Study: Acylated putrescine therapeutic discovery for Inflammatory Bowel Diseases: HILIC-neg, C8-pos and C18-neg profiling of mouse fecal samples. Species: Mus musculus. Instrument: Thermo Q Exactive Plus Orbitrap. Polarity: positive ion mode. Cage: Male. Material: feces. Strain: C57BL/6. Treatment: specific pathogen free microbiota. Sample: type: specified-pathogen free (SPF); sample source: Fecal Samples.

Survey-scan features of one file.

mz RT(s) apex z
449.281 397 8.5e5 1
825.609 397 6.1e5 2
477.369 397 6.0e5 1
707.844 397 5.9e5 -
432.300 397 5.5e5 -
556.418 397 5.5e5 -
609.775 397 5.3e5 3
471.381 397 4.7e5 -
247.242 397 3.6e5 -
595.434 397 6.7e5 -
693.168 397 6.6e5 1
571.426 397 5.6e5 -
693.838 397 4.7e5 -
708.513 397 4.5e5 -
442.367 397 3.7e5 1
595.099 398 5.7e5 -
556.752 399 5.2e5 -
552.483 399 4.8e5 1
678.493 399 7.4e5 3
693.504 399 6.8e5 -
580.759 399 4.9e5 3
442.301 399 9.5e5 -
584.422 399 5.0e5 -
585.431 400 1.4e6 1
527.067 400 7.9e5 1
803.596 400 7.2e5 2
508.457 400 5.1e5 1
541.742 400 4.4e5 3
583.417 400 3.6e5 -
649.142 400 8.6e5 3
781.583 401 1.5e6 2
425.339 401 8.9e5 1
527.402 401 7.5e5 3
464.431 401 4.2e5 1
385.346 401 3.6e5 1
663.818 401 8.0e5 3
664.486 401 5.3e5 -
420.405 401 4.0e5 1
565.749 401 3.6e5 -
381.334 402 6.2e5 1
359.352 402 4.1e5 1
512.504 402 1.9e6 1
634.467 402 9.1e5 -
688.158 402 4.2e5 -
350.342 403 9.3e5 1
687.824 403 4.0e5 -
333.276 404 1.9e6 -
634.801 404 9.9e5 -
329.324 404 6.3e5 -
635.135 404 5.2e5 -
415.297 404 4.9e5 1
673.148 404 4.3e5 1
586.462 404 4.1e5 1
580.435 404 1.1e6 1
619.791 404 8.8e5 1
658.473 404 5.0e5 -
756.877 404 5.0e5 -
572.166 404 4.6e5 -
334.280 404 4.2e5 -
920.670 404 3.7e5 1
598.433 405 5.9e5 -
741.866 405 5.4e5 -
673.483 405 4.6e5 -
265.253 405 4.0e5 -
561.159 405 4.8e5 -
756.542 405 4.6e5 -
415.394 405 3.5e5 1
587.428 406 2.1e6 1
591.417 406 1.1e6 1
620.126 406 8.6e5 3
605.116 406 8.5e5 3
742.201 406 5.7e5 3
898.657 406 4.0e5 2
921.171 406 3.5e5 -
590.441 406 8.1e5 -
658.807 406 6.1e5 3
629.122 406 5.8e5 3
643.797 406 5.3e5 3
549.902 406 4.0e5 2
582.473 406 8.3e5 1
727.191 406 6.1e5 -
727.861 406 5.1e5 -
590.775 407 9.5e5 3
624.445 407 9.9e5 1
712.850 407 7.8e5 -
727.526 407 8.0e5 -
550.153 407 3.7e5 2
876.644 408 5.9e5 2
936.763 408 4.5e5 1
855.132 408 6.5e5 1
378.336 408 5.2e5 1
812.510 408 1.1e6 1
576.099 408 9.0e5 3
713.185 408 5.8e5 -
601.434 409 2.0e6 -
698.174 409 9.7e5 3
614.447 409 6.0e5 3
549.410 409 5.3e5 -
596.479 409 1.3e6 -
683.164 409 9.3e5 -
712.515 409 8.2e5 1
455.313 409 7.8e5 -
561.090 409 7.3e5 1
854.631 409 6.5e5 -
661.398 409 4.9e5 1
639.439 409 3.9e5 1
608.438 409 3.6e5 -
697.840 409 8.3e5 -
463.297 409 5.1e5 1
599.772 409 5.1e5 1
667.414 409 4.5e5 -
516.882 409 3.7e5 2
585.431 410 1.5e6 1
570.438 410 1.1e6 -
442.368 410 9.9e5 1
575.765 410 8.9e5 1
456.383 410 5.5e5 -
608.488 410 5.2e5 -
635.451 410 4.7e5 1
477.334 410 4.6e5 -
352.357 410 3.8e5 1
539.146 410 3.8e5 -
855.633 410 3.7e5 -
619.696 410 3.5e5 2
615.402 410 1.3e6 1
447.323 410 1.1e6 -
561.425 410 7.1e5 -
657.433 410 6.9e5 1
439.321 410 5.0e5 1
684.168 410 3.8e5 -
683.499 410 1.1e6 1
833.119 411 6.5e5 2
547.083 411 7.5e5 -
683.833 411 6.2e5 -
600.106 411 5.6e5 -
427.358 411 3.6e5 1
832.617 412 7.7e5 -
464.373 412 3.7e5 -
811.106 412 1.9e6 2
653.814 412 1.2e6 -
668.489 412 1.1e6 3
790.899 412 4.8e5 -
377.341 412 4.4e5 -
597.431 412 4.3e5 -
608.689 412 4.0e5 -
585.096 412 3.6e5 1
453.370 412 1.6e6 1
413.378 412 1.1e6 1
1053.124 412 3.9e5 2
546.415 412 1.5e6 3
597.683 412 4.3e5 2
379.318 412 4.1e5 1
561.759 412 3.8e5 -
810.604 413 1.9e6 -
654.148 413 1.2e6 3
692.830 413 4.4e5 3
972.205 413 3.8e5 -
597.933 413 3.6e5 -
586.676 413 5.2e5 -
776.558 413 3.9e5 -
812.109 413 3.6e5 -
775.889 414 4.3e5 3
575.920 414 4.3e5 -
677.820 414 4.8e5 3
439.354 414 4.7e5 1
928.179 414 4.6e5 -
949.691 414 4.5e5 2
440.373 415 1.9e6 1
639.138 415 1.3e6 3
575.670 415 5.5e5 2
564.914 415 4.2e5 -
575.418 415 4.2e5 -
927.678 415 5.4e5 1
402.358 415 4.0e5 1
746.873 416 7.9e5 -
761.213 416 5.0e5 3
624.463 416 1.2e6 1
237.075 416 8.6e5 -
648.469 416 6.2e5 1
564.412 416 4.6e5 -
663.144 416 5.1e5 3
485.360 416 4.9e5 1
624.797 417 1.5e6 -
564.663 417 5.5e5 -
648.803 417 4.6e5 3
625.132 417 7.9e5 -
747.207 417 5.5e5 -
609.788 417 1.3e6 3
717.187 417 9.4e5 -
746.538 417 7.1e5 -
463.378 417 7.0e5 -
365.339 417 6.7e5 -
905.664 417 6.5e5 2
553.406 417 5.6e5 2
731.862 417 8.0e5 3
553.656 417 5.2e5 -
516.477 418 8.0e5 1
717.856 418 8.2e5 -
419.328 418 6.4e5 -
354.336 418 6.3e5 1
